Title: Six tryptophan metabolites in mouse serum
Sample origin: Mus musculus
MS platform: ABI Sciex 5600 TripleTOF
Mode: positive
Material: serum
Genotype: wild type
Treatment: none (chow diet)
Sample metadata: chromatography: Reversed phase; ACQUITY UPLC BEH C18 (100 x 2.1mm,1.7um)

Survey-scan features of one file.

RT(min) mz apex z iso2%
17.70 878.458 1.0e3 1 -
17.70 601.330 9.5e2 - -
17.70 750.619 9.4e2 - -
17.70 372.359 9.1e2 - -
17.70 747.607 8.7e2 - -
17.70 545.346 8.1e2 - -
17.74 525.372 1.7e3 - -
17.74 800.573 1.5e3 - -
17.74 467.370 1.4e3 - -
17.74 890.571 1.2e3 - -
17.74 842.585 1.1e3 - -
17.74 711.607 9.8e2 - -
17.74 754.153 7.3e2 - -
17.79 824.573 1.7e3 - -
17.79 870.541 1.6e3 - -
17.79 765.619 1.6e3 - -
17.79 446.368 1.2e3 - -
17.79 629.470 9.7e2 - -
17.79 752.503 9.0e2 - -
17.79 493.384 6.3e2 - -
17.83 816.564 2.0e3 1 -
17.83 776.566 1.4e3 - -
17.83 858.571 1.4e3 - -
17.83 426.996 1.3e3 - -
17.83 844.598 1.2e3 - -
17.83 815.578 1.1e3 - -
17.83 927.713 1.1e3 - -
17.83 521.345 7.9e2 - -
17.83 502.329 6.9e2 - -
17.87 801.620 1.5e3 - -
17.87 813.612 1.4e3 - -
17.87 812.503 9.9e2 - -
17.87 727.557 9.8e2 - -
17.87 643.521 6.1e2 - -
17.87 478.327 5.6e2 - -
17.92 850.583 1.7e3 - -
17.92 796.542 1.6e3 - -
17.92 664.449 9.4e2 - -
17.92 864.576 9.2e2 - -
17.92 742.532 9.0e2 - -
